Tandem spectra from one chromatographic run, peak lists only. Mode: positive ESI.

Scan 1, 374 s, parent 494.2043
pic 136.0771 / 56
pic 145.1472 / 49
pic 173.8157 / 48
pic 337.0231 / 94
pic 381.8897 / 53
pic 393.0854 / 1000
pic 394.0789 / 59
pic 449.1467 / 114
pic 461.3894 / 50
pic 472.9405 / 50

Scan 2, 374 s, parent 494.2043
pic 292.2797 / 69
pic 323.3837 / 51
pic 431.3401 / 46
pic 448.5292 / 110
pic 449.1720 / 1000
pic 459.4185 / 98
pic 462.3810 / 133
pic 475.5051 / 177
pic 476.4369 / 463
pic 477.3548 / 196

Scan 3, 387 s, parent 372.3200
pic 259.0675 / 323
pic 260.1993 / 340
pic 296.1581 / 609
pic 327.1896 / 391
pic 334.3101 / 1000
pic 336.2278 / 191
pic 337.2008 / 392
pic 354.1154 / 948
pic 355.1656 / 850
pic 356.0846 / 404

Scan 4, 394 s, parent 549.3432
pic 238.0084 / 1000
pic 238.9419 / 46
pic 240.0459 / 191
pic 334.2442 / 66
pic 378.3199 / 50
pic 491.2399 / 49
pic 514.2405 / 54
pic 517.4156 / 141
pic 531.4572 / 264
pic 532.3384 / 61

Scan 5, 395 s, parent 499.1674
pic 260.0231 / 972
pic 261.0128 / 84
pic 262.0252 / 1000
pic 294.1876 / 22
pic 312.2307 / 30
pic 441.1508 / 26
pic 463.2897 / 35
pic 480.4506 / 32
pic 481.3525 / 107
pic 482.3275 / 45

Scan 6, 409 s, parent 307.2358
pic 224.0231 / 55
pic 235.0655 / 57
pic 249.0874 / 121
pic 263.1443 / 64
pic 277.2122 / 54
pic 288.1218 / 55
pic 289.1828 / 1000
pic 290.1524 / 612
pic 291.0796 / 94
pic 307.2335 / 597

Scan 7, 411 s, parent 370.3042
pic 180.1126 / 69
pic 194.1468 / 159
pic 210.0401 / 73
pic 247.2291 / 38
pic 294.2644 / 93
pic 297.2940 / 59
pic 334.2354 / 1000
pic 335.2949 / 93
pic 338.2892 / 47
pic 352.2854 / 384

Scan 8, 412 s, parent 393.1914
pic 154.0435 / 28
pic 171.1028 / 58
pic 221.9897 / 48
pic 239.9876 / 453
pic 294.1858 / 34
pic 348.1605 / 28
pic 357.1024 / 105
pic 358.0644 / 42
pic 375.1442 / 1000
pic 376.1192 / 130

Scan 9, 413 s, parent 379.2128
pic 171.0397 / 70
pic 172.0935 / 47
pic 173.1728 / 47
pic 208.0250 / 73
pic 209.0824 / 59
pic 295.1100 / 347
pic 296.0770 / 748
pic 347.2440 / 49
pic 361.1735 / 176
pic 362.1364 / 1000

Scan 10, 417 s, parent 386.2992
pic 97.0640 / 150
pic 101.9046 / 176
pic 168.1836 / 168
pic 259.2052 / 537
pic 276.2319 / 314
pic 277.2171 / 321
pic 328.8310 / 208
pic 332.1939 / 170
pic 350.2029 / 168
pic 369.1710 / 1000

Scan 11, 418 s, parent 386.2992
pic 165.0179 / 192
pic 206.2208 / 212
pic 275.2892 / 199
pic 276.2147 / 858
pic 294.2383 / 448
pic 323.2199 / 610
pic 341.2322 / 752
pic 350.2432 / 609
pic 368.3008 / 469
pic 369.1341 / 1000

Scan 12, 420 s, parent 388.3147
pic 247.1291 / 194
pic 278.0805 / 368
pic 283.2447 / 189
pic 305.1499 / 245
pic 334.1213 / 379
pic 343.0961 / 720
pic 352.2994 / 785
pic 353.2195 / 196
pic 370.3495 / 1000
pic 371.2600 / 718

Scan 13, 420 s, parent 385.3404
pic 97.0640 / 118
pic 109.0643 / 150
pic 137.1067 / 65
pic 170.1167 / 105
pic 204.9796 / 63
pic 293.0452 / 62
pic 331.1031 / 60
pic 367.3343 / 245
pic 368.1025 / 72
pic 385.3444 / 1000

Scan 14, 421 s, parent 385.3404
pic 239.9488 / 181
pic 265.1367 / 147
pic 294.2313 / 224
pic 311.2442 / 178
pic 325.2454 / 295
pic 340.2345 / 303
pic 350.1969 / 151
pic 357.3393 / 266
pic 367.3048 / 1000
pic 368.2896 / 847

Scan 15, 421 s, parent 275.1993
pic 133.1009 / 34
pic 145.1006 / 38
pic 149.0956 / 37
pic 163.1112 / 54
pic 177.1269 / 61
pic 179.1425 / 44
pic 229.1945 / 34
pic 247.2047 / 98
pic 257.1890 / 118
pic 275.1973 / 1000

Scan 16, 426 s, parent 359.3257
pic 210.0638 / 1000
pic 211.0672 / 221
pic 293.1985 / 218
pic 294.1973 / 286
pic 296.1917 / 466
pic 311.2564 / 295
pic 312.1979 / 121
pic 314.1176 / 307
pic 341.2163 / 296
pic 342.1627 / 928

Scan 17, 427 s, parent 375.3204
pic 221.1320 / 101
pic 233.0674 / 129
pic 278.1721 / 202
pic 294.2712 / 93
pic 312.2789 / 272
pic 330.1439 / 1000
pic 330.9139 / 74
pic 343.2394 / 106
pic 357.2542 / 335
pic 358.1992 / 77

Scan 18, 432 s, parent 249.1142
pic 121.1031 / 328
pic 133.0919 / 322
pic 161.1075 / 166
pic 175.1210 / 230
pic 177.1914 / 235
pic 203.1413 / 262
pic 206.0365 / 238
pic 208.1510 / 378
pic 220.1556 / 599
pic 231.2420 / 1000

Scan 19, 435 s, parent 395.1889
pic 171.1554 / 68
pic 224.0787 / 45
pic 239.9729 / 56
pic 240.9802 / 97
pic 242.0109 / 509
pic 359.1809 / 107
pic 360.1685 / 26
pic 376.1394 / 169
pic 377.1783 / 1000
pic 378.0984 / 66

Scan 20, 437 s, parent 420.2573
pic 154.0411 / 133
pic 171.1485 / 56
pic 220.0878 / 435
pic 221.0643 / 64
pic 222.0849 / 415
pic 223.0915 / 63
pic 249.0956 / 171
pic 263.1111 / 158
pic 267.2059 / 1000
pic 389.1708 / 48

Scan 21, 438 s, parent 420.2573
pic 215.0343 / 764
pic 222.0334 / 79
pic 263.1607 / 107
pic 267.2162 / 295
pic 310.1707 / 93
pic 357.2560 / 180
pic 375.1935 / 1000
pic 402.1853 / 165
pic 403.2433 / 183
pic 420.2633 / 254

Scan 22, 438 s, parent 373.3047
pic 220.0882 / 54
pic 221.1101 / 204
pic 313.1037 / 49
pic 326.0719 / 62
pic 343.0792 / 76
pic 344.0832 / 785
pic 345.0861 / 93
pic 358.1042 / 44
pic 359.1067 / 1000
pic 360.1087 / 135

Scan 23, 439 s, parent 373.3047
pic 219.9225 / 84
pic 242.0839 / 103
pic 263.0620 / 85
pic 278.1424 / 128
pic 288.2348 / 155
pic 329.0644 / 1000
pic 338.2306 / 108
pic 342.2801 / 103
pic 356.1669 / 520
pic 357.2583 / 189

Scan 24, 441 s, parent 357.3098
pic 168.1878 / 27
pic 170.0525 / 21
pic 172.0968 / 247
pic 212.0905 / 127
pic 239.1942 / 24
pic 245.1262 / 44
pic 276.1881 / 204
pic 294.1965 / 927
pic 312.2066 / 1000
pic 339.2589 / 115

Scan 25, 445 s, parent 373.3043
pic 109.1008 / 47
pic 155.1068 / 24
pic 175.1113 / 25
pic 193.1213 / 70
pic 312.0979 / 55
pic 325.0681 / 50
pic 343.0799 / 936
pic 344.0835 / 140
pic 358.1034 / 1000
pic 359.1071 / 121

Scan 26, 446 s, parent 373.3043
pic 172.0755 / 200
pic 193.0518 / 340
pic 202.0270 / 123
pic 210.0880 / 1000
pic 224.1768 / 112
pic 275.0728 / 70
pic 292.1971 / 141
pic 294.1711 / 107
pic 310.1664 / 493
pic 328.1845 / 798

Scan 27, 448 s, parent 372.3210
pic 241.1960 / 128
pic 259.1638 / 130
pic 260.1377 / 283
pic 309.2581 / 320
pic 314.1972 / 155
pic 327.2080 / 1000
pic 334.2366 / 367
pic 354.1777 / 155
pic 355.3317 / 167
pic 356.1164 / 230

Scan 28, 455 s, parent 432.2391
pic 220.1003 / 63
pic 247.0431 / 380
pic 261.0859 / 1000
pic 279.1890 / 58
pic 320.0177 / 59
pic 320.8888 / 134
pic 321.8777 / 92
pic 322.8620 / 70
pic 414.2155 / 440
pic 415.3717 / 64

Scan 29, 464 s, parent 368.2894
pic 152.0676 / 421
pic 165.1126 / 169
pic 166.0839 / 225
pic 180.0993 / 254
pic 194.1144 / 1000
pic 252.1189 / 312
pic 266.1355 / 886
pic 309.2061 / 223
pic 332.2182 / 656
pic 334.2341 / 455

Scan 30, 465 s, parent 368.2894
pic 180.1089 / 358
pic 194.0130 / 487
pic 266.1041 / 361
pic 292.2375 / 376
pic 310.1805 / 582
pic 323.1087 / 608
pic 332.1646 / 379
pic 334.1769 / 967
pic 350.2502 / 1000
pic 351.2362 / 584

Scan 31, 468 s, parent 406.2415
pic 187.2397 / 49
pic 276.1850 / 170
pic 323.1962 / 195
pic 343.2305 / 1000
pic 348.1171 / 35
pic 361.1812 / 732
pic 370.1956 / 67
pic 374.1098 / 31
pic 388.1042 / 252
pic 389.2295 / 302

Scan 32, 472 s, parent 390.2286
pic 185.1428 / 65
pic 187.1410 / 53
pic 206.0655 / 86
pic 251.2311 / 53
pic 263.1286 / 62
pic 307.1057 / 563
pic 307.8360 / 51
pic 327.4050 / 61
pic 345.1555 / 150
pic 373.2238 / 1000

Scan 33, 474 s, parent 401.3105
pic 201.1295 / 132
pic 255.1313 / 102
pic 291.1826 / 107
pic 328.2814 / 156
pic 338.2276 / 74
pic 356.3126 / 127
pic 365.3972 / 288
pic 369.2508 / 147
pic 383.3347 / 1000
pic 384.3009 / 161

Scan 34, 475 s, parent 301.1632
pic 199.1655 / 137
pic 211.1743 / 127
pic 229.1614 / 176
pic 231.1848 / 261
pic 256.2180 / 216
pic 259.0982 / 291
pic 269.0694 / 162
pic 273.1484 / 312
pic 283.2338 / 1000
pic 284.2250 / 531

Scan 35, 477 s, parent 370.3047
pic 106.8563 / 63
pic 122.8747 / 49
pic 152.1011 / 52
pic 206.1164 / 71
pic 220.1313 / 92
pic 226.2742 / 52
pic 328.0798 / 66
pic 334.2340 / 1000

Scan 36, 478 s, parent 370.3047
pic 294.2787 / 187
pic 307.1884 / 144
pic 312.2633 / 148
pic 325.2817 / 419
pic 332.2792 / 92
pic 334.2345 / 1000
pic 334.9290 / 167
pic 338.2180 / 69
pic 352.2675 / 232
pic 353.3001 / 107

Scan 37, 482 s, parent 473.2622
pic 410.2858 / 215
pic 413.2580 / 111
pic 415.2854 / 150
pic 427.5107 / 153
pic 428.2506 / 179
pic 438.3287 / 314
pic 441.2411 / 83
pic 454.2982 / 145
pic 455.3327 / 1000
pic 456.2949 / 392

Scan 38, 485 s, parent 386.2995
pic 276.1589 / 283
pic 292.1957 / 48
pic 305.2799 / 71
pic 323.2064 / 1000
pic 328.1210 / 115
pic 341.1450 / 439
pic 350.1129 / 80
pic 354.1778 / 55
pic 368.2464 / 339
pic 369.3174 / 90

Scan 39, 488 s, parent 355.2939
pic 172.0902 / 241
pic 247.1863 / 259
pic 255.1137 / 534
pic 267.2231 / 1000
pic 294.8901 / 670
pic 310.3204 / 387
pic 319.1262 / 348
pic 323.3520 / 413
pic 337.2349 / 914
pic 338.3036 / 253

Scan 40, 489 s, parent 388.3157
pic 163.1653 / 43
pic 278.1767 / 742
pic 294.2096 / 41
pic 296.1855 / 700
pic 325.2057 / 50
pic 343.1395 / 1000
pic 352.3552 / 124
pic 370.2122 / 76
pic 371.2693 / 92

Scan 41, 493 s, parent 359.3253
pic 185.1798 / 65
pic 210.1290 / 209
pic 278.2794 / 184
pic 294.2114 / 149
pic 296.1568 / 742
pic 311.0807 / 47
pic 312.3040 / 52
pic 314.2843 / 1000
pic 341.1873 / 270
pic 342.1873 / 250

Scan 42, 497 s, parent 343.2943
pic 195.2386 / 171
pic 220.9913 / 59
pic 240.2022 / 1000
pic 253.1672 / 69
pic 289.2757 / 81
pic 290.2798 / 124
pic 294.1935 / 635
pic 295.2863 / 67
pic 325.2708 / 350
pic 326.2369 / 106

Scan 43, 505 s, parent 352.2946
pic 94.0262 / 312
pic 137.0807 / 353
pic 180.0987 / 232
pic 194.1145 / 476
pic 222.1092 / 1000
pic 236.1248 / 237
pic 238.1411 / 157
pic 264.1562 / 182
pic 334.1759 / 640
pic 334.2325 / 241

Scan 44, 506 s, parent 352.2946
pic 137.1102 / 147
pic 164.9087 / 116
pic 170.0536 / 128
pic 193.2221 / 117
pic 198.0561 / 133
pic 214.0894 / 120
pic 222.2368 / 403
pic 238.1687 / 366
pic 240.1439 / 155
pic 334.1909 / 1000

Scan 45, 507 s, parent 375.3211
pic 172.0694 / 714
pic 206.0860 / 131
pic 221.1954 / 155
pic 247.0699 / 134
pic 249.0586 / 204
pic 277.0460 / 224
pic 330.3266 / 787
pic 339.1798 / 132
pic 357.1961 / 1000
pic 358.2595 / 202

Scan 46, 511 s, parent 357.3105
pic 172.1477 / 677
pic 182.1099 / 708
pic 196.1782 / 750
pic 200.1752 / 852
pic 214.0773 / 433
pic 285.1703 / 640
pic 292.2855 / 526
pic 294.2274 / 740
pic 312.2354 / 885
pic 339.2587 / 1000

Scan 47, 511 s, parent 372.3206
pic 146.9793 / 190
pic 242.1165 / 174
pic 260.1483 / 705
pic 309.1761 / 286
pic 327.0638 / 1000
pic 334.3142 / 425
pic 336.1984 / 198
pic 354.1968 / 634
pic 355.1487 / 366
pic 356.1064 / 382

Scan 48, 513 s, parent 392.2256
pic 184.0409 / 303
pic 221.9689 / 885
pic 237.1952 / 1000
pic 280.1390 / 347
pic 295.1279 / 613
pic 334.1461 / 394
pic 360.3083 / 307
pic 361.1314 / 370
pic 374.1403 / 827
pic 375.1315 / 449

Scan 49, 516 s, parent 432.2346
pic 247.1300 / 192
pic 261.0583 / 461
pic 319.0189 / 45
pic 320.2856 / 44
pic 320.9244 / 221
pic 322.0193 / 71
pic 322.8863 / 106
pic 387.2068 / 1000
pic 414.2150 / 173
pic 415.2803 / 76

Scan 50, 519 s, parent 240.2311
pic 127.0119 / 485
pic 154.0228 / 76
pic 165.0274 / 73
pic 181.0586 / 601
pic 191.0430 / 68
pic 209.0532 / 894
pic 222.0848 / 932
pic 240.2312 / 1000

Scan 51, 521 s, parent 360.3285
pic 207.1696 / 49
pic 223.1111 / 40
pic 233.1471 / 139
pic 263.0950 / 93
pic 277.1408 / 40
pic 278.1014 / 40
pic 318.3856 / 58
pic 343.2588 / 255
pic 344.1331 / 90
pic 360.3309 / 1000

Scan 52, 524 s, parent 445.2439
pic 128.9581 / 103
pic 221.0847 / 113
pic 360.2687 / 526
pic 383.3394 / 164
pic 401.3790 / 109
pic 409.3886 / 169
pic 413.2520 / 1000
pic 427.2344 / 461
pic 428.4762 / 700
pic 429.2438 / 278

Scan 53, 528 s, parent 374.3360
pic 264.0904 / 212
pic 276.1977 / 397
pic 291.9099 / 221
pic 293.2470 / 299
pic 311.0020 / 167
pic 329.3866 / 263
pic 336.2438 / 251
pic 342.1218 / 264
pic 356.2417 / 1000
pic 357.4016 / 907

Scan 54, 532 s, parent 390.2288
pic 184.1762 / 208
pic 220.0861 / 889
pic 237.1265 / 1000
pic 263.1471 / 110
pic 293.1684 / 313
pic 333.2599 / 285
pic 334.1956 / 390
pic 354.1621 / 232
pic 359.1282 / 360
pic 373.2999 / 329

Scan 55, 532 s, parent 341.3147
pic 128.9529 / 131
pic 206.0723 / 270
pic 258.0436 / 1000
pic 259.0463 / 58
pic 287.1307 / 54
pic 291.2430 / 52
pic 292.2244 / 46
pic 323.1067 / 191
pic 323.2684 / 63
pic 324.9866 / 84

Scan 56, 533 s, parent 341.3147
pic 140.0163 / 167
pic 206.0400 / 185
pic 219.0949 / 128
pic 258.0667 / 377
pic 259.7830 / 212
pic 279.1503 / 196
pic 305.1488 / 128
pic 309.2094 / 234
pic 323.1940 / 1000
pic 324.1351 / 245

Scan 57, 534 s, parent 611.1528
pic 222.0644 / 21
pic 355.0094 / 321
pic 356.0095 / 447
pic 372.0406 / 29
pic 555.0905 / 1000
pic 578.1673 / 56
pic 592.7546 / 21
pic 593.4698 / 50
pic 594.2186 / 30

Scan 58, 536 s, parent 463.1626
pic 147.1163 / 43
pic 170.1171 / 27
pic 177.0304 / 22
pic 239.0459 / 23
pic 275.0069 / 356
pic 351.0379 / 350
pic 407.1003 / 1000
pic 463.1633 / 311

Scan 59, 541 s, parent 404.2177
pic 128.9530 / 176
pic 170.0963 / 124
pic 206.0715 / 166
pic 221.1095 / 335
pic 321.1713 / 1000
pic 325.8797 / 107
pic 369.0219 / 111
pic 370.1925 / 107
pic 386.1436 / 163
pic 387.2189 / 558

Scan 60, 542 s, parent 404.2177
pic 245.1066 / 177
pic 260.1623 / 131
pic 319.1333 / 153
pic 320.2702 / 122
pic 321.1970 / 455
pic 341.2670 / 513
pic 359.1903 / 386
pic 386.1471 / 1000
pic 387.2495 / 377
pic 395.3727 / 139

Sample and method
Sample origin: Mus musculus
MS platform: LTQ Orbitrap Velos
Study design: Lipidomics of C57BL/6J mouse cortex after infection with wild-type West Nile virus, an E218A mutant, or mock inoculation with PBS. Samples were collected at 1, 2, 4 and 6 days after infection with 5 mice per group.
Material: brain cortex
Extract: MPLEx chloroform/methanol, lipid phase
Strain: C57BL/6J
Treatment: wild-type West Nile virus
Time: 4 days
Method: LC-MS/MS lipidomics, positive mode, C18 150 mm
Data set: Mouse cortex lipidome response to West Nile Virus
